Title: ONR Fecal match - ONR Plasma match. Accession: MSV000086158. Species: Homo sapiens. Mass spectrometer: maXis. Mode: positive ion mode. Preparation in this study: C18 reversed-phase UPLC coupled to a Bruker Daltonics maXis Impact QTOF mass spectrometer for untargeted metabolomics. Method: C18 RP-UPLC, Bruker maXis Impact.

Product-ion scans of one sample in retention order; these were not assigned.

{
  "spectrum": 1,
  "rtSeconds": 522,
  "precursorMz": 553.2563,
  "peaks": [[80.9474,1],[199.1343,1],[298.3458,2],[361.2319,3],[419.1853,5],[550.6285,58],[551.3622,2],[551.6324,34],[553.2572,100]]
}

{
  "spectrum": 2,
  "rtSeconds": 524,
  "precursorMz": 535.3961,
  "peaks": [[93.0723,6],[95.0835,5],[97.0638,4],[133.1020,4],[147.0803,4],[163.1503,4],[191.1418,5],[209.0764,4],[283.1908,4],[339.2499,100],[340.2529,16],[343.2647,4],[497.2771,5],[533.3815,8],[535.3962,21]]
}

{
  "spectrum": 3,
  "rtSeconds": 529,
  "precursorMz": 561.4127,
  "peaks": [[197.0794,4],[282.2779,6],[310.3107,6],[337.2354,5],[339.2510,9],[559.3986,24],[561.4118,100]]
}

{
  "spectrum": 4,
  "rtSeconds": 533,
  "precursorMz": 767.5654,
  "peaks": [[209.0745,2],[395.2771,100],[396.2810,25],[397.2823,2],[513.2974,2],[513.3522,15],[514.3557,4]]
}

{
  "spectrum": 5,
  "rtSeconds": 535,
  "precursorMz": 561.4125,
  "peaks": [[123.0422,1],[137.0587,1],[197.0773,1],[281.1726,2],[301.2121,11],[302.2152,12],[303.2179,2],[337.2347,5],[338.2388,1],[339.2482,1],[543.4080,2],[544.4073,1],[558.3875,1],[559.4068,5],[559.5186,1],[561.4121,100]]
}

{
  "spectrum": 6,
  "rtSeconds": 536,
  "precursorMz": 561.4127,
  "peaks": [[123.0425,1],[181.0832,1],[209.0779,1],[281.1712,4],[282.1768,1],[282.2794,1],[283.1871,3],[301.2115,5],[302.2160,4],[303.2177,1],[309.1317,1],[310.3111,1],[337.2348,4],[338.2376,1],[339.2512,4],[543.4026,2],[544.4039,1],[558.3908,2],[559.2855,1],[559.4131,8],[559.5203,1],[561.4125,100]]
}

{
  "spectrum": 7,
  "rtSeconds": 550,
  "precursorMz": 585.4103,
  "peaks": [[123.0422,5],[125.0605,3],[199.1326,4],[251.1209,3],[283.2642,4],[287.1584,12],[305.1697,8],[361.2326,100],[362.2327,13],[363.2468,3],[368.3086,3],[368.3460,3],[558.0103,3],[567.3984,5],[583.3865,5],[583.4262,4],[583.4849,3],[583.5456,10],[585.4128,10]]
}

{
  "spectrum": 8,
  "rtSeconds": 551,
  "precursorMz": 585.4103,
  "peaks": [[113.0784,6],[165.0537,5],[209.0775,5],[239.0952,6],[287.1593,40],[288.1667,8],[305.1703,29],[306.1735,8],[311.2996,6],[327.1867,6],[339.2498,8],[361.2324,100],[362.2349,20],[363.2384,8],[368.3542,9],[558.0266,6],[567.3986,17],[583.5464,25],[585.4075,22]]
}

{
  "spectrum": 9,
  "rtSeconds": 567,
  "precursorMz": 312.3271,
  "peaks": [[310.3132,4],[312.3264,100]]
}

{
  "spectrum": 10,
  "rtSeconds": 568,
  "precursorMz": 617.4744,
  "peaks": [[123.0421,1],[197.0767,1],[267.9417,1],[289.9438,2],[309.9504,2],[311.9470,1],[329.2425,4],[329.9581,1],[330.2473,3],[331.9529,4],[333.9489,2],[335.2176,2],[337.2356,8],[338.2388,3],[339.2494,8],[349.9646,1],[351.9615,3],[352.9424,1],[353.9569,2],[361.2327,2],[373.9645,2],[391.9767,1],[393.9716,9],[395.9631,1],[413.9767,5],[415.9732,4],[455.9875,7],[457.9813,2],[475.9914,8],[477.9897,14],[540.0065,35],[541.0081,1],[558.0181,12],[614.4452,2],[615.4594,49],[617.4747,100]]
}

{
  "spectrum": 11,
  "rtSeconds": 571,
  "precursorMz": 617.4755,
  "peaks": [[125.9916,1],[197.0778,1],[269.9359,1],[287.9465,1],[289.9436,1],[290.9274,1],[291.9373,1],[309.9511,1],[329.2430,4],[329.9593,1],[330.2452,4],[331.2466,1],[331.9529,3],[333.9506,1],[335.2176,1],[337.2344,7],[338.2399,1],[339.2506,8],[340.2523,2],[351.9608,2],[353.9561,1],[361.2312,1],[391.9753,1],[393.9709,4],[413.9786,4],[415.9734,2],[455.9864,4],[457.9826,1],[475.9949,5],[477.9914,8],[540.0070,22],[541.0090,1],[558.0178,8],[614.4440,1],[615.4592,11],[617.4751,100]]
}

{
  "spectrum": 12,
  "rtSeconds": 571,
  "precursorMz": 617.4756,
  "peaks": [[125.9918,1],[245.9369,1],[269.9377,1],[274.9315,1],[287.9457,1],[289.9430,2],[290.9261,1],[291.9365,1],[311.9465,1],[329.2433,1],[329.9587,1],[330.2464,1],[331.9559,3],[333.9481,1],[335.2215,1],[337.2347,8],[338.2410,2],[339.2509,15],[340.2531,3],[349.9626,1],[351.9593,2],[353.9536,1],[373.9670,2],[393.9699,7],[413.9785,3],[415.9713,4],[455.9881,5],[457.9832,2],[475.9946,6],[477.9894,9],[540.0070,26],[541.0106,1],[558.0165,8],[614.4482,1],[615.4598,7],[617.4756,100]]
}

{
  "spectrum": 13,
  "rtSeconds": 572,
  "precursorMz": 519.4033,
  "peaks": [[95.0863,8],[119.0881,7],[123.0406,15],[123.0830,10],[179.0690,6],[181.0840,10],[193.0837,11],[197.0796,7],[209.0789,9],[237.1444,18],[239.1625,100],[283.1182,8],[303.2271,22],[517.3784,19],[517.4555,8],[519.4059,18]]
}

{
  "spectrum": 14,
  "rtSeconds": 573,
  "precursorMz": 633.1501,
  "peaks": [[73.0467,3],[149.0440,2],[181.0880,1],[197.0765,1],[207.0360,1],[208.0351,1],[223.0636,5],[224.0687,4],[225.0439,3],[227.0407,1],[266.9961,2],[268.9945,2],[270.0003,1],[281.0496,2],[282.0544,2],[285.0070,3],[286.0100,2],[287.0076,2],[299.0629,3],[300.0615,3],[301.0588,3],[344.0204,1],[355.0711,4],[356.0684,5],[357.0688,9],[358.0669,4],[359.0673,1],[360.0287,2],[361.0268,4],[373.0957,1],[429.0920,1],[573.4468,1],[631.3268,2],[631.4315,2],[631.4955,2],[633.1505,100]]
}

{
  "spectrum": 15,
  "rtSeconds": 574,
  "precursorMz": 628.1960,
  "peaks": [[73.0470,8],[149.0446,14],[167.0574,10],[181.0837,6],[207.0306,7],[223.0645,43],[224.0615,17],[225.0445,25],[226.0428,8],[227.0313,4],[267.0005,14],[267.9974,4],[281.0531,16],[283.2675,4],[285.0099,38],[286.0081,9],[287.0119,6],[297.0834,8],[299.0626,37],[300.0634,13],[301.0597,7],[303.0204,6],[341.0192,20],[355.0699,100],[356.0693,47],[357.0659,30],[358.0706,4],[359.0289,24],[360.0301,9],[371.1032,27],[372.1038,16],[373.0883,7],[429.0881,7],[445.1232,5],[625.0320,13],[625.3108,5]]
}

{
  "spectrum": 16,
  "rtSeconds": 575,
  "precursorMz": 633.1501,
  "peaks": [[181.0794,4],[207.0343,4],[223.0617,7],[225.0642,6],[283.0477,4],[299.0639,4],[300.0652,4],[343.0157,4],[355.0782,6],[356.0765,8],[357.0632,10],[358.0712,6],[631.4437,5],[633.1503,100]]
}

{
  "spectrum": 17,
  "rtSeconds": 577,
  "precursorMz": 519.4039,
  "peaks": [[80.9519,11],[239.1614,100],[240.1649,12],[298.3456,15],[517.3724,25],[519.4031,21]]
}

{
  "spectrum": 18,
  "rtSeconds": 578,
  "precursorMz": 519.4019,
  "peaks": [[121.0640,15],[123.1183,14],[183.1299,15],[239.1612,100],[517.3688,30]]
}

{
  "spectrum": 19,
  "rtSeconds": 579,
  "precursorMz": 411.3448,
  "peaks": [[123.0413,7],[165.0553,4],[411.3427,100]]
}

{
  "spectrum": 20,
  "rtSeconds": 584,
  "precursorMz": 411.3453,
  "peaks": [[109.1002,5],[189.0165,5],[209.0774,4],[223.0917,5],[301.1354,5],[351.1784,3],[411.3448,100]]
}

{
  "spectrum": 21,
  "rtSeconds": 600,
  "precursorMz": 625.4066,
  "peaks": [[331.9531,2],[393.9702,3],[455.9863,3],[475.9941,3],[477.9893,5],[540.0063,14],[558.0153,4],[622.0289,100],[623.0316,25]]
}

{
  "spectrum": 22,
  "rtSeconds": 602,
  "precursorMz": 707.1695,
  "peaks": [[73.0479,2],[167.0562,1],[184.0712,1],[223.0630,7],[224.0650,3],[225.0455,3],[227.0502,2],[267.0008,1],[269.0000,2],[281.0523,3],[282.0479,2],[283.0493,1],[285.0151,3],[286.0130,1],[287.0103,2],[297.0817,2],[299.0618,7],[300.0660,3],[301.0621,3],[341.0166,2],[342.0212,1],[343.0160,3],[355.0704,11],[356.0742,6],[357.0689,12],[358.0646,2],[359.0285,4],[360.0294,2],[361.0227,4],[362.0298,1],[371.1011,2],[372.1016,1],[373.0952,2],[430.0919,1],[431.0871,2],[707.1685,100]]
}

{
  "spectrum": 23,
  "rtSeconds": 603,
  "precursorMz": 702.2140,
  "peaks": [[91.0575,5],[147.0658,5],[149.0446,8],[167.0546,5],[223.0636,42],[224.0661,9],[225.0434,21],[226.0441,4],[266.9994,14],[268.0056,4],[281.0500,21],[282.0503,6],[285.0099,28],[286.0135,5],[297.0847,7],[299.0616,46],[300.0663,8],[301.0624,3],[341.0190,21],[342.0164,9],[343.0078,5],[355.0692,100],[356.0723,31],[357.0682,20],[358.0667,6],[359.0280,39],[360.0350,10],[361.0258,9],[371.1006,30],[372.0986,12],[373.0945,6],[429.0895,22],[430.0896,10],[431.0887,5],[445.1201,10],[446.1208,4]]
}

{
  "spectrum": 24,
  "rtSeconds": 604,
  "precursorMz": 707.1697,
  "peaks": [[73.0479,2],[91.0620,1],[123.0450,1],[149.0439,4],[181.0827,1],[197.0777,1],[223.0665,3],[224.0645,4],[225.0452,3],[256.8201,1],[268.9959,1],[281.0494,2],[282.0534,2],[283.0524,2],[284.8136,2],[285.0122,3],[287.0120,2],[297.0850,2],[299.0656,2],[300.0614,2],[301.0607,2],[323.1444,1],[341.0152,3],[355.0702,7],[356.0687,6],[357.0711,8],[358.0730,1],[359.0287,6],[360.0249,2],[361.0312,3],[372.0992,1],[373.0991,2],[431.0904,2],[707.1685,100]]
}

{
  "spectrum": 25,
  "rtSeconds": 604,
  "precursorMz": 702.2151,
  "peaks": [[123.0428,7],[147.0647,8],[149.0419,8],[167.0543,11],[184.8897,5],[207.0320,6],[223.0634,36],[224.0697,8],[225.0425,18],[266.9992,19],[281.0521,20],[282.0496,9],[285.0115,30],[286.0054,5],[287.0067,6],[297.0808,17],[298.0828,5],[299.0612,48],[301.0591,10],[341.0224,30],[342.0193,9],[343.0198,7],[355.0699,100],[356.0685,32],[357.0685,15],[359.0284,44],[360.0265,14],[361.0323,6],[371.1011,32],[372.1041,10],[373.0796,6],[429.0887,15],[430.0864,12],[445.1184,10],[446.1176,5],[699.5399,5]]
}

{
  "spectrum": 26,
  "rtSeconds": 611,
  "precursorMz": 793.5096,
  "peaks": [[123.0475,3],[190.9059,5],[284.8211,4],[295.1208,3],[346.1607,3],[793.5079,100]]
}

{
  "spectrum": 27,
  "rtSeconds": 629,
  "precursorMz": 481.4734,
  "peaks": [[163.0729,11],[181.0824,6],[193.0841,8],[209.0806,6],[225.2369,5],[226.2160,82],[227.2215,16],[237.1120,7],[243.2417,14],[249.1125,5],[254.2429,6],[281.2963,14],[282.2803,100],[283.2825,29],[299.3075,19],[310.3128,9],[479.2515,10]]
}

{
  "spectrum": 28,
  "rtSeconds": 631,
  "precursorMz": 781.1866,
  "peaks": [[73.0460,2],[149.0432,2],[167.0569,1],[190.0648,1],[223.0591,2],[225.0514,2],[226.0617,1],[251.1245,1],[253.1131,1],[267.0046,2],[281.0503,1],[282.0503,2],[283.0471,2],[284.8151,2],[286.0094,2],[287.0099,2],[299.0581,2],[300.0578,1],[301.0603,3],[341.0164,3],[355.0668,7],[356.0686,5],[357.0681,7],[358.0710,3],[359.0263,1],[360.0422,1],[361.0266,3],[371.1006,1],[372.1001,3],[373.0978,2],[429.0963,1],[430.0906,2],[431.0881,3],[779.5538,1],[781.1871,100]]
}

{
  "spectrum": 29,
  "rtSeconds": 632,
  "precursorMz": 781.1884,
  "peaks": [[80.9477,2],[149.0423,3],[167.0558,2],[197.0796,2],[223.0630,5],[224.0666,2],[225.0601,3],[281.0499,3],[283.1112,2],[285.0105,4],[286.0126,2],[287.0086,3],[299.0591,5],[300.0676,5],[301.0556,2],[341.0153,3],[342.0204,2],[342.7738,2],[343.0142,2],[344.9989,2],[355.0688,12],[356.0700,8],[357.0667,10],[359.0295,4],[360.0334,2],[361.0312,3],[371.1021,3],[372.1020,6],[373.0976,3],[429.0860,2],[432.0865,2],[781.1872,100]]
}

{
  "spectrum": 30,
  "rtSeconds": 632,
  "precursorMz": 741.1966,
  "peaks": [[73.0470,7],[147.0642,23],[149.0450,38],[167.0565,23],[179.0690,6],[181.0812,8],[197.0806,6],[207.0309,11],[221.0844,23],[222.0812,7],[225.0439,28],[239.0958,29],[240.0940,7],[281.0514,54],[282.0513,19],[283.0545,11],[285.0133,12],[299.0627,100],[300.0605,24],[301.0595,15],[326.9681,13],[341.0178,35],[342.0206,16],[343.0132,10],[344.9740,14],[355.0695,30],[356.0666,9],[359.0279,44],[360.0307,16],[361.0284,18],[415.0379,29],[416.0419,14],[417.0373,6],[429.0938,12],[431.0860,6],[625.3697,6]]
}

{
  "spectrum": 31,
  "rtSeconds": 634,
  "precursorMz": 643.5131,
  "peaks": [[80.9477,3],[190.9020,2],[197.0836,1],[345.1567,2],[535.2980,2],[640.4708,3],[641.4681,2],[643.5118,100]]
}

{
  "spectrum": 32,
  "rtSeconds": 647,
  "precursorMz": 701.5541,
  "peaks": [[90.9768,2],[123.0405,3],[123.0843,2],[124.0446,2],[137.0569,2],[197.0789,4],[329.1613,3],[369.1498,2],[387.1982,3],[698.4868,5],[698.9889,6],[699.4930,4],[699.9911,2],[701.5532,100]]
}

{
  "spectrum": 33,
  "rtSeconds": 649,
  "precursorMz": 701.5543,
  "peaks": [[123.0417,2],[137.0556,1],[181.0850,2],[195.0973,1],[197.0779,2],[211.0947,1],[311.1489,1],[355.0831,1],[698.4852,4],[698.9865,2],[699.4519,1],[699.4940,2],[699.5787,2],[699.9943,1],[701.5553,100]]
}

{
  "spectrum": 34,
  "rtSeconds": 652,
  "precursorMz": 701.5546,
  "peaks": [[123.0417,1],[153.0522,1],[181.0834,1],[197.0777,1],[211.0936,1],[223.0954,1],[237.1100,1],[251.1237,1],[253.1089,1],[295.1484,1],[297.1638,1],[329.1610,1],[369.1537,1],[698.4841,4],[698.9875,4],[699.4885,1],[701.5536,100]]
}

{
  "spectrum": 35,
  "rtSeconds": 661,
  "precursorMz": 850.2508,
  "peaks": [[149.0458,4],[190.9030,6],[221.0813,7],[223.0647,33],[224.0640,4],[225.0465,7],[239.0957,5],[266.9978,8],[281.0512,15],[285.0101,12],[287.0098,5],[297.0824,10],[299.0635,30],[300.0602,9],[301.0591,6],[341.0209,14],[355.0697,100],[356.0708,38],[357.0703,27],[359.0292,23],[360.0271,10],[361.0240,9],[371.1003,34],[372.1004,10],[429.0883,20],[430.0889,10],[431.0869,6],[445.1172,15],[446.1313,4],[503.0997,4]]
}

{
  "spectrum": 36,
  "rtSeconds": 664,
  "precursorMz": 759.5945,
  "peaks": [[123.0423,2],[137.0575,2],[179.0670,2],[179.1015,2],[181.0805,2],[209.0765,2],[211.0920,2],[253.1155,2],[759.5961,100]]
}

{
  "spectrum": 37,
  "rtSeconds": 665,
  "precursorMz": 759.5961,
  "peaks": [[123.0415,4],[137.0560,3],[163.0735,2],[181.0816,2],[193.0822,2],[197.0789,7],[211.0898,2],[221.1115,3],[255.0908,2],[267.1199,3],[285.1302,2],[293.1324,2],[299.0629,2],[311.1498,2],[339.1458,2],[357.1499,2],[453.2065,2],[759.5957,100]]
}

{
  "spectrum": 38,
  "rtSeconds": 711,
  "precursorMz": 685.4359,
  "peaks": [[685.4360,100]]
}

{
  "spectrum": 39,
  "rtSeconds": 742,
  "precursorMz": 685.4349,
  "peaks": [[123.0444,6],[132.9875,5],[181.0863,5],[183.0623,5],[195.0621,4],[209.0782,7],[223.0974,5],[237.1117,10],[239.1258,5],[251.0906,5],[251.1243,11],[253.1039,5],[255.1225,5],[265.0957,4],[295.1530,4],[309.1266,5],[323.1548,6],[324.1590,4],[359.0279,7],[381.1905,5],[455.2366,4],[683.4487,9],[683.5389,4],[683.6326,8],[685.4354,100]]
}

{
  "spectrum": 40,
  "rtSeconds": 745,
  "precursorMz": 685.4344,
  "peaks": [[123.0420,11],[138.0624,5],[163.0722,5],[177.0929,5],[191.0305,5],[193.0841,5],[195.1011,6],[197.0776,14],[209.0790,10],[211.0950,6],[237.1055,9],[239.0885,11],[253.1374,5],[255.1202,9],[267.1182,9],[271.1174,6],[280.1111,4],[281.0966,5],[283.1179,5],[297.1330,8],[311.1383,6],[323.1483,10],[341.1557,5],[345.1458,6],[357.1499,4],[381.1925,7],[383.1674,5],[399.2053,4],[683.3298,5],[683.4415,9],[683.6305,8],[685.4349,100]]
}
